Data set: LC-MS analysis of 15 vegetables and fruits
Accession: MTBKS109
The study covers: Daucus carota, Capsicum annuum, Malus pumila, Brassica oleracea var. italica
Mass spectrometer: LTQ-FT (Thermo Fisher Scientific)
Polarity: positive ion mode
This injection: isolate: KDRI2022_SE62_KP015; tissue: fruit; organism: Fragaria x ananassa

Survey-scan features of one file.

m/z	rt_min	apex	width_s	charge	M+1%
551.212	24.10	8.0e4	16	-	-
841.124	24.10	2.4e4	30	-	-
562.954	24.10	2.1e4	39	-	-
613.694	24.10	1.9e4	76	-	-
340.115	24.17	6.7e4	20	-	-
673.635	24.17	1.3e4	40	-	-
516.228	24.24	6.7e4	17	-	-
270.154	24.24	1.8e4	38	-	-
457.155	24.32	3.2e4	18	-	-
391.283	24.32	2.0e4	44	-	-
298.185	24.32	2.0e4	48	-	-
751.248	24.38	7.8e4	22	-	-
566.207	24.38	5.7e4	13	-	-
371.145	24.38	4.0e4	18	-	-
769.264	24.38	2.7e4	22	-	-
241.154	24.45	3.3e4	40	-	-
294.154	24.45	2.8e4	31	-	-
297.039	24.45	2.2e4	18	-	-
828.279	24.54	3.5e4	18	-	-
415.134	24.54	2.5e4	18	-	-
647.160	24.54	2.2e4	23	-	-
509.113	24.68	1.6e4	22	-	-
477.085	24.76	1.6e4	31	-	-
562.950	24.84	1.9e4	27	-	-
748.642	24.91	4.6e4	102	-	-
522.376	24.91	2.7e4	28	-	-
670.712	24.91	2.4e4	42	-	-
1124.108	24.91	2.3e4	36	-	-
676.596	24.91	2.0e4	48	-	-
324.128	24.91	1.3e4	27	-	-
675.750	24.95	7.8e4	147	-	-
132.102	24.95	6.8e4	20	-	-
173.128	24.95	5.5e4	23	-	-
910.334	24.95	5.0e4	19	-	-
964.825	24.95	4.6e4	82	-	-
312.165	24.95	3.1e4	23	-	-
967.422	24.95	2.5e4	146	-	-
839.169	24.95	1.8e4	96	-	-
611.955	24.95	1.4e4	36	-	-
750.203	25.00	6.0e4	84	-	-
